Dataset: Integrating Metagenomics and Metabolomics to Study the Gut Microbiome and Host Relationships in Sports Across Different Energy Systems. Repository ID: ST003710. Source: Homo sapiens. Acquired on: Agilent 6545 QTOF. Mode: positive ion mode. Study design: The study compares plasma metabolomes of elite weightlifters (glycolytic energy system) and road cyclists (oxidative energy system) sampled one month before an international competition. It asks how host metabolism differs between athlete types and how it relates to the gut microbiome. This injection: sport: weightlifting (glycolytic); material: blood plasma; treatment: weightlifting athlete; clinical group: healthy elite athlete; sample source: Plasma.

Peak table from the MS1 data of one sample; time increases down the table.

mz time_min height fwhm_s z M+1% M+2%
811.031 17.93 2.9e3 16 - - -
812.031 17.93 2.6e3 18 - - -
1034.430 17.93 2.5e3 11 1 97 -
177.113 17.93 2.5e3 22 - - -
79.939 17.93 2.4e3 23 - - -
874.500 17.93 2.2e3 10 - - -
924.493 17.93 1.8e3 17 - - -
888.517 17.95 5.4e3 19 - - -
653.429 17.95 4.6e3 11 - - -
338.378 17.95 3.8e3 27 - - -
752.565 17.95 2.7e3 13 - - -
1032.427 17.95 2.7e3 11 - - -
148.868 17.95 2.4e3 10 - - -
727.601 17.95 2.3e3 13 - - -
721.589 17.95 2.3e3 17 - - -
755.536 17.95 2.2e3 16 - - -
723.530 17.95 1.8e3 8 - - -
250.863 17.96 5.5e3 10 - - -
87.937 17.96 4.8e3 21 - - -
801.040 17.96 3.0e3 15 2 91 -
149.876 17.96 2.9e3 11 - - -
1010.429 17.96 2.4e3 13 - - -
891.523 17.96 2.3e3 11 - - -
800.671 17.96 2.3e3 14 - - -
800.579 17.96 2.0e3 13 - - -
1008.426 17.96 1.9e3 11 - - -
252.859 17.98 5.1e3 9 - - -
812.542 17.98 4.4e3 7 - - -
133.086 17.98 3.8e3 77 - - -
506.361 17.98 2.6e3 18 - - -
324.792 17.98 2.2e3 9 - - -
485.358 17.98 2.2e3 20 - - -
150.863 17.98 1.8e3 6 - - -
814.566 17.98 1.8e3 9 - - -
800.032 18.00 3.3e3 22 - - -
337.168 18.00 3.1e3 16 - - -
99.968 18.00 3.0e3 18 - - -
814.048 18.00 2.2e3 10 - - -
93.956 18.01 3.0e3 31 - - -
890.517 18.01 2.8e3 16 - - -
504.345 18.01 2.5e3 16 - - -
100.968 18.01 2.5e3 11 - - -
715.575 18.01 2.3e3 21 - - -
923.495 18.01 2.3e3 23 - - -
879.484 18.01 2.0e3 16 - - -
910.510 18.01 1.7e3 15 - - -
62.929 18.03 2.4e3 32 - - -
526.330 18.03 2.2e3 16 - - -
873.496 18.03 2.1e3 7 - - -
114.956 18.03 1.9e3 21 - - -
928.477 18.03 1.4e3 7 - - -
865.492 18.05 3.5e3 15 - - -
279.233 18.05 2.9e3 18 - - -
361.168 18.05 2.7e3 15 - - -
599.505 18.05 2.0e3 25 - - -
902.485 18.05 1.5e3 9 - - -
101.959 18.06 2.3e3 22 - - -
580.503 18.06 1.9e3 7 - - -
909.510 18.06 1.8e3 19 - - -
102.091 18.06 1.7e3 24 - - -
801.679 18.06 1.5e3 8 - - -
930.488 18.06 1.5e3 11 - - -
593.444 18.08 7.4e3 12 2 77 -
864.491 18.08 3.8e3 19 - - -
118.967 18.08 3.7e3 33 - - -
74.938 18.08 3.4e3 24 - - -
502.330 18.08 3.3e3 17 - - -
922.462 18.08 2.0e3 13 - - -
215.889 18.08 2.0e3 25 - - -
850.546 18.08 1.8e3 15 1 82 -
901.511 18.08 1.7e3 7 - - -
97.953 18.08 1.3e3 13 - - -
98.982 18.10 5.2e3 30 - - -
86.941 18.10 2.8e3 21 - - -
840.487 18.10 2.3e3 16 - - -
533.457 18.10 2.1e3 12 - - -
868.512 18.10 1.9e3 20 - - -
340.350 18.10 1.7e3 5 - - -
716.576 18.10 1.5e3 18 - - -
139.112 18.10 1.2e3 9 - - -
68.983 18.11 2.8e3 14 - - -
95.085 18.11 1.9e3 14 - - -
82.938 18.11 1.5e3 7 - - -
661.530 18.13 3.0e3 10 1 52 -
119.086 18.13 2.0e3 18 - - -
876.470 18.13 1.6e3 13 - - -
585.375 18.13 1.6e3 14 - - -
149.044 18.13 1.3e3 15 - - -
748.526 18.13 1.2e3 9 - - -
370.356 18.15 4.5e3 35 - - -
571.430 18.15 3.8e3 13 - - -
115.964 18.15 3.3e3 26 - - -
859.499 18.15 2.0e3 27 - - -
575.504 18.15 2.0e3 30 - - -
719.569 18.15 1.6e3 18 - - -
867.498 18.15 1.3e3 6 - - -
852.467 18.15 1.2e3 8 - - -
850.466 18.15 1.2e3 12 - - -
773.629 18.16 1.9e3 6 - - -
618.479 18.16 1.6e3 8 - - -
321.316 18.16 1.3e3 11 - - -
327.216 18.16 1.3e3 6 - - -
875.473 18.16 1.3e3 15 - - -
96.938 18.18 3.5e3 19 - - -
629.379 18.18 1.9e3 12 - - -
141.114 18.18 1.5e3 23 - - -
593.477 18.18 1.5e3 12 - - -
841.491 18.18 1.4e3 25 - - -
95.951 18.18 1.3e3 14 - - -
228.269 18.18 1.3e3 15 - - -
91.930 18.18 1.1e3 13 - - -
299.259 18.20 2.1e3 11 - - -
851.470 18.20 1.8e3 7 - - -
133.102 18.20 1.5e3 11 - - -
80.940 18.21 4.1e3 42 - - -
571.932 18.21 3.8e3 14 2 40 -
575.469 18.21 3.3e3 12 1 48 -
617.477 18.21 3.2e3 12 - - -
107.049 18.21 2.7e3 30 - - -
77.039 18.21 1.9e3 22 - - -
99.935 18.21 1.7e3 24 - - -
75.936 18.21 1.7e3 21 - - -
99.964 18.21 1.7e3 7 - - -
67.998 18.21 1.6e3 18 - - -
161.132 18.21 1.5e3 5 - - -
636.466 18.21 1.3e3 10 - - -
157.051 18.21 1.2e3 5 - - -
282.252 18.23 2.5e3 11 - - -
253.253 18.23 2.2e3 12 - - -
184.885 18.23 2.1e3 8 - - -
135.117 18.23 1.5e3 22 - - -
105.070 18.23 1.5e3 13 - - -
117.959 18.23 1.4e3 20 - - -
111.117 18.23 1.2e3 10 - - -
101.940 18.24 3.1e3 19 - - -
76.943 18.24 2.0e3 14 - - -
317.270 18.24 1.9e3 14 - - -
107.086 18.24 1.9e3 12 - - -
121.039 18.24 1.3e3 8 - - -
862.509 18.24 1.1e3 8 - - -
284.295 18.26 2.3e3 12 - - -
92.948 18.26 1.2e3 13 - - -
411.263 18.26 1.2e3 8 - - -
98.952 18.28 2.4e3 7 - - -
101.949 18.28 2.2e3 27 - - -
568.428 18.28 1.8e3 19 - - -
319.195 18.28 1.5e3 14 - - -
614.535 18.28 1.3e3 11 - - -
857.496 18.28 1.2e3 21 - - -
156.890 18.29 2.4e3 14 - - -
398.762 18.29 1.4e3 17 - - -
343.195 18.29 1.3e3 15 - - -
132.102 18.29 1.2e3 16 - - -
68.943 18.29 1.2e3 23 - - -
102.947 18.31 2.6e3 48 - - -
842.517 18.31 1.5e3 19 1 59 -
99.925 18.33 3.8e3 18 - - -
224.128 18.33 3.5e3 38 - - -
140.951 18.34 2.4e3 18 - - -
137.964 18.34 2.1e3 26 - - -
885.438 18.34 1.7e3 12 1 47 -
410.763 18.34 1.5e3 21 - - -
83.930 18.36 2.3e3 25 - - -
302.019 18.38 5.3e3 20 - - -
84.937 18.38 3.6e3 26 - - -
883.436 18.38 1.7e3 13 - - -
911.452 18.38 1.2e3 7 - - -
243.006 18.39 2.0e3 13 - - -
907.435 18.39 1.7e3 14 1 59 107
124.957 18.39 1.3e3 10 - - -
305.019 18.39 1.1e3 10 - - -
112.099 18.41 2.6e3 13 - - -
75.954 18.44 1.3e3 27 - - -
67.935 18.46 2.8e3 29 - - -
346.009 18.46 2.6e3 13 - - -
870.546 18.46 1.1e3 24 - - -
99.968 18.48 1.5e3 16 - - -
200.858 18.49 1.5e3 8 - - -
927.490 18.49 1.2e3 21 1 61 -
80.993 18.51 1.7e3 10 - - -
86.945 18.51 1.6e3 25 - - -
90.903 18.53 1.5e3 16 - - -
119.089 18.53 1.3e3 26 - - -
86.938 18.54 1.4e3 9 - - -
97.932 18.56 1.2e3 9 - - -
75.973 18.61 2.3e3 4 - - -
400.937 18.62 1.5e3 17 - - -
347.818 18.71 1.2e3 22 - - -
320.792 18.74 1.2e3 20 - - -
68.983 18.76 1.1e3 31 - - -
525.713 18.79 1.8e3 34 - - -
217.859 18.81 2.2e3 19 - - -
392.813 18.81 1.2e3 16 - - -
100.946 18.82 1.7e3 5 - - -
70.950 18.82 1.2e3 10 - - -
207.875 18.82 1.2e3 24 - - -
379.834 18.84 1.7e3 39 - - -
262.857 18.84 1.7e3 39 - - -
233.875 18.84 1.1e3 12 - - -
512.821 18.87 1.4e3 10 - - -
